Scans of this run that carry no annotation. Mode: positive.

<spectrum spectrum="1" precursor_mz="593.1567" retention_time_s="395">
<mz>355.0601 284.9962 299.0488 239.0782 356.0607 266.9843 167.0325 149.0201 285.9966 73.0117 221.0669 357.0580 418.9887 300.0500</mz>
<height>999 903 583 475 328 286 253 221 214 190 188 186 178 172</height>
</spectrum>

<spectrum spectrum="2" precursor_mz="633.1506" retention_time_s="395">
<mz>633.1502 357.0587 223.0460 355.0602 356.0611 299.0497 301.0476 284.9965 286.9942 300.0498 225.0309 361.0179 358.0592 285.9973</mz>
<height>999 68 34 34 34 29 29 26 26 21 20 19 18 17</height>
</spectrum>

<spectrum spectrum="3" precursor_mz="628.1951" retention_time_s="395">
<mz>355.0601 223.0457 299.0489 284.9962 356.0608 225.0257 359.0186 357.0581 371.0916 281.0371 266.9850 300.0495 224.0464 285.9969</mz>
<height>999 504 493 415 362 267 261 200 165 146 134 132 108 104</height>
</spectrum>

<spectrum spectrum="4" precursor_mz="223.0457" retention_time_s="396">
<mz>208.9931 190.9804 207.0131 209.9931 169.0125 208.0138 191.9805 210.9895 150.9995 196.9550 214.9665 73.0115 192.9785 189.0009</mz>
<height>999 631 545 155 105 98 96 75 64 64 59 58 46 40</height>
</spectrum>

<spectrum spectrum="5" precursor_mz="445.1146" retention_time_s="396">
<mz>359.0186 149.0203 167.0327 225.0251 341.0067 73.0117 342.9881 360.0189 147.0403 324.9749 361.0176 226.0263 91.0259 207.0129</mz>
<height>999 783 773 739 391 350 338 321 292 238 167 149 141 138</height>
</spectrum>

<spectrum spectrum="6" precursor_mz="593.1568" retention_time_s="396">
<mz>355.0601 284.9962 299.0492 239.0780 356.0607 167.0324 266.9845 149.0201 73.0119 285.9965 221.0659 418.9890 281.0374 357.0577</mz>
<height>999 976 569 521 321 313 300 251 237 237 216 207 186 170</height>
</spectrum>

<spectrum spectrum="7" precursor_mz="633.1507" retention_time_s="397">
<mz>633.1500 357.0583 223.0458 355.0603 356.0610 299.0498 301.0470 284.9966 286.9940 225.0285 358.0589 300.0493 361.0168 224.0461</mz>
<height>999 88 53 43 40 40 40 38 35 31 25 25 24 23</height>
</spectrum>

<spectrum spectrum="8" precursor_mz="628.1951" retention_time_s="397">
<mz>355.0603 223.0459 299.0490 284.9964 356.0605 225.0255 359.0191 357.0582 300.0494 371.0924 281.0378 266.9842 285.9963 224.0466</mz>
<height>999 570 561 460 371 314 272 200 165 158 137 136 113 112</height>
</spectrum>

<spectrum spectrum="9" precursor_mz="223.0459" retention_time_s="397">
<mz>208.9927 190.9802 207.0128 209.9926 169.0119 208.0141 196.9557 210.9904 73.0118 191.9819 132.9871 214.9671 192.9793 151.0000</mz>
<height>999 745 506 181 125 100 86 79 71 61 57 50 49 41</height>
</spectrum>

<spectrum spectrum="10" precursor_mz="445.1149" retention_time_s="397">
<mz>359.0185 225.0258 167.0323 149.0203 73.0114 342.9885 341.0080 147.0392 324.9748 284.9966 360.0176 361.0174 207.0135 342.0067</mz>
<height>999 889 859 681 535 339 312 274 234 230 208 202 194 155</height>
</spectrum>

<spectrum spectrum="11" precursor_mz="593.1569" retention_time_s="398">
<mz>284.9959 355.0600 239.0795 299.0495 167.0326 149.0208 356.0621 285.9963 418.9869 221.0654 73.0119 266.9868 357.0593 300.0486</mz>
<height>999 831 802 763 493 396 357 335 324 305 272 260 221 219</height>
</spectrum>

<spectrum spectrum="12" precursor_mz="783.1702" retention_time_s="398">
<mz>783.1707 223.0452 355.0582 356.0595 357.0609 299.0486 225.0254 300.0492 781.1963 781.4920 359.0253 431.0832 301.0462 198.9544</mz>
<height>999 26 23 22 18 17 16 15 13 11 11 11 10 9</height>
</spectrum>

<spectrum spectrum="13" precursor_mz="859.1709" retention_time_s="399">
<mz>859.1697 856.2227 359.0205 635.1558 634.1443 415.0268 223.0464 259.1561 857.2224 420.9851 416.0353</mz>
<height>999 16 13 12 11 11 11 10 10 9 9</height>
</spectrum>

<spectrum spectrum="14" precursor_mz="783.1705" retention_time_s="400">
<mz>783.1703 357.0580 223.0446 355.0609 299.0495 781.1923 356.0597 358.0573 360.0214 361.0178 284.9937 301.0465 781.5004 431.0782</mz>
<height>999 20 19 18 17 12 12 9 8 8 8 7 7 6</height>
</spectrum>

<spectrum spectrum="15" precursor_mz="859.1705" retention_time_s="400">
<mz>859.1686 223.0444 355.0558 239.0792 857.2136 360.0267 857.1652 519.2651 857.4734 299.0466 359.0311 101.0413 634.1621 856.2382</mz>
<height>999 15 13 10 10 10 10 9 9 9 9 9 9 8</height>
</spectrum>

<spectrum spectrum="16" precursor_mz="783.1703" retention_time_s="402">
<mz>783.1702 356.0609 355.0595 357.0580 299.0505 223.0466 781.1988 225.0291 300.0475 301.0473 358.0589 429.0841 359.0204 431.0816</mz>
<height>999 16 16 15 15 14 10 8 7 7 7 6 6 5</height>
</spectrum>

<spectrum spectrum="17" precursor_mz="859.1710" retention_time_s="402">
<mz>859.1697 857.2055 359.0150 357.0593 675.1094 415.0342 223.0471 856.2396 842.1500 355.0497 360.0173 285.0254 285.9965 856.2061</mz>
<height>999 15 13 10 10 9 8 8 8 7 7 7 7 6</height>
</spectrum>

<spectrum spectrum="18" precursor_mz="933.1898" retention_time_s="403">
<mz>933.1889 355.0580 299.0527 223.0438 237.0637 284.9991 357.0583 359.0142 429.0793 356.0646 931.2363 149.0185 402.9756 418.9860</mz>
<height>999 25 21 20 19 17 16 14 12 12 11 11 11 10</height>
</spectrum>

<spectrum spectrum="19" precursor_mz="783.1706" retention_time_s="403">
<mz>783.1702 781.2078 356.0600 357.0591 355.0585 198.9546 299.0476 223.0470 781.5048 361.0167 766.1510 301.0529 429.0813 765.1505</mz>
<height>999 29 15 14 12 10 10 9 9 8 7 7 7 6</height>
</spectrum>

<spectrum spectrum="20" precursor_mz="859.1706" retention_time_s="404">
<mz>859.1718 857.1896 856.2312 271.0962 355.0630 223.0472 285.0005 293.1246</mz>
<height>999 307 39 26 26 25 21 21</height>
</spectrum>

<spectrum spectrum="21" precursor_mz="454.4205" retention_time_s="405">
<mz>270.3006 138.1019 184.1117 166.0992 408.4131 268.2859 271.3039 436.4107 139.1055 121.0733 409.4162 185.1151 167.1025 85.0677</mz>
<height>999 625 569 466 242 228 202 158 113 95 77 53 46 43</height>
</spectrum>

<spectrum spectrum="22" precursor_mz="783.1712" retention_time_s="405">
<mz>783.1703 781.2051 781.5032 393.2907 413.2553 198.9525 355.0619 357.0591 194.9846 781.4331 765.1626 766.1569 299.0577 551.3316</mz>
<height>999 85 32 27 16 14 14 12 10 10 9 8 8 7</height>
</spectrum>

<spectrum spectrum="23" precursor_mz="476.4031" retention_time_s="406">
<mz>476.4028 251.0312 307.0976 363.1650 473.3943 308.1006 184.8670 299.0533 473.3521 252.0339 361.1808 223.0449</mz>
<height>999 145 66 58 50 32 21 20 18 15 13 12</height>
</spectrum>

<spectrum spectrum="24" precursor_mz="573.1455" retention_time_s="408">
<mz>573.1439 237.0629 238.0644 571.4713 571.4153 223.0455 239.0580 571.2156 299.0506 193.0605 184.8686 301.0478 355.0493 225.0254</mz>
<height>999 79 66 60 57 47 45 44 39 38 33 32 32 30</height>
</spectrum>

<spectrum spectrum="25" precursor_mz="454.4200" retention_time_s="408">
<mz>270.3010 138.1019 166.1006 184.1125 408.4128 268.2852 121.0745 271.3070 409.4177 227.1823 413.2647 436.4146 283.2489 85.0689</mz>
<height>999 574 523 366 325 138 125 111 85 84 76 70 67 64</height>
</spectrum>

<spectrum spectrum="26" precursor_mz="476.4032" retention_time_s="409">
<mz>476.4019 251.0312 307.0961 363.1630 473.3905 474.3954 184.8676 473.3282 364.1632 181.0632</mz>
<height>999 443 315 218 112 100 77 76 65 42</height>
</spectrum>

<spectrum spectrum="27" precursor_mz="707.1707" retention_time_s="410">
<mz>707.1705 357.0580 356.0611 355.0594 223.0449 361.0172 359.0173 299.0508 284.9961 431.0791 301.0471 373.0894 300.0511 225.0387</mz>
<height>999 43 31 29 19 18 18 18 17 16 14 12 12 12</height>
</spectrum>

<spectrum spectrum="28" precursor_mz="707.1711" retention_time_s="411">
<mz>707.1709 357.0586 355.0601 356.0618 299.0497 223.0458 361.0179 284.9965 359.0183 301.0480 300.0504 360.0191 358.0578 431.0815</mz>
<height>999 47 37 29 26 23 21 19 18 17 15 14 13 13</height>
</spectrum>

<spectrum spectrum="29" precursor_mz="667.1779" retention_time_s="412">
<mz>359.0193 360.0194 341.0077 355.0602 239.0782 225.0251 167.0328 299.0492 429.0822 284.9961 149.0202 361.0175 221.0660 73.0122</mz>
<height>999 353 305 271 271 270 230 204 204 201 193 189 127 113</height>
</spectrum>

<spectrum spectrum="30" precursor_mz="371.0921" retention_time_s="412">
<mz>284.9964 368.4169 266.9846 299.0489 369.4203 73.0117 268.9621 285.9979 283.0180 286.9927 91.0249 281.0370 300.0518 149.0208</mz>
<height>999 741 453 442 283 269 266 193 151 135 125 124 111 109</height>
</spectrum>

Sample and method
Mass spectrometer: impact HD
Study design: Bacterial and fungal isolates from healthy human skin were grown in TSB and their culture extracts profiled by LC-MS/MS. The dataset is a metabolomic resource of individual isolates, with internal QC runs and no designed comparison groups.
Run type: pooled QC
Data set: Human Skin Microbiome Isolates
Accession: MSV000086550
